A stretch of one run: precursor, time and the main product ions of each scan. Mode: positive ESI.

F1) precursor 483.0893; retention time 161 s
over 70%: 152.0542. 30 to 70%: 136.0594. 10 to 30%: 127.0472, 129.0967, 153.0550, 158.0911, 200.9816, 216.0831, 242.1135, 345.0408, 349.1740, 420.2284, 451.2546, 467.2852.

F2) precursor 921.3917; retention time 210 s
over 70%: 204.0851, 206.0978, 284.0484, 372.1127, 382.1537, 397.2696, 463.1389, 695.6006, 738.2252, 782.2950, 793.4268, 846.9293, 886.9269, 918.4915.

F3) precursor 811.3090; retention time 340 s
over 70%: 425.1358. 30 to 70%: 426.1391. 10 to 30%: 158.9577, 184.0722, 233.0329, 239.8924, 427.1411. up to 10%: 98.9143, 167.0047, 176.0619, 425.1928, 535.9637, 576.5262, 730.9812.

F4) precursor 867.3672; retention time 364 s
over 70%: 453.1661. 10 to 30%: 437.1927, 454.1691. up to 10%: 147.1156, 247.1191, 267.7580, 438.1947, 454.2226, 455.1699, 456.1613, 531.0715, 580.7128, 646.2493, 682.7211.

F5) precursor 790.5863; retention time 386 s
over 70%: 184.0735. 10 to 30%: 117.0867, 140.0676, 184.2013, 204.1280, 410.2559, 497.2119, 503.5976, 556.7974, 605.5500, 626.2589, 659.0328, 747.1489, 790.5935.

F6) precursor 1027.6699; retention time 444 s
over 70%: 546.3513. 10 to 30%: 104.1022, 233.1080, 487.2872, 488.2865, 524.3778, 547.3550, 548.3683, 688.3951. up to 10%: 265.1428, 499.2171, 546.1189, 693.2961, 838.4930.

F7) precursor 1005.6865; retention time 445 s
over 70%: 524.3694. 30 to 70%: 525.3696. 10 to 30%: 104.1031, 184.0706, 341.1966, 524.4468, 526.3705, 546.3556, 547.3719. up to 10%: 467.1607, 469.5398, 592.4512, 775.3831, 852.2375.

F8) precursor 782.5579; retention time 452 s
over 70%: 184.0718. 10 to 30%: 146.9780, 723.4977. up to 10%: 102.0664, 123.1119, 135.0013, 138.0441, 275.9451, 337.2821, 341.1996, 497.2769, 542.4835, 686.2620, 724.4715.

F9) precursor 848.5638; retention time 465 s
over 70%: 184.0728. 10 to 30%: 95.0847, 154.9974, 183.1104, 234.1142, 239.2244, 339.2848, 343.0320, 630.6279, 661.6158, 662.6051, 676.4162, 744.9832, 845.5378.

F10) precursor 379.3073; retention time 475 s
over 70%: 379.3093. 30 to 70%: 182.0847. 10 to 30%: 121.0977, 129.0425, 129.0718, 136.0244, 180.0775, 195.0891, 196.0910, 227.0531, 247.1535, 335.1609, 338.1956, 349.8652.

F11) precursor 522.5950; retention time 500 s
over 70%: 522.5939. 10 to 30%: 120.0784, 125.1343, 135.1219, 149.0220, 219.1702, 270.3062, 289.3401, 348.3541, 352.3690, 381.3426, 383.3523, 396.3239, 419.2597.

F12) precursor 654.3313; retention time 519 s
over 70%: 581.2404. 30 to 70%: 525.1796, 582.2437, 637.3124. 10 to 30%: 124.1092, 252.2715, 337.0194, 393.0811, 394.0904, 638.3151, 639.3049. up to 10%: 215.9568, 341.2929, 526.1833.

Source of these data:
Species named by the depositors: Homo sapiens
Acquired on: maXis
Preparation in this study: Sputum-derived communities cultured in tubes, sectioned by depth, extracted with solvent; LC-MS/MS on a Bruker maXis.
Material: sputum culture section
Treatment: untreated
Study: 3D WinCF Tubes
Tags: cystic fibrosis
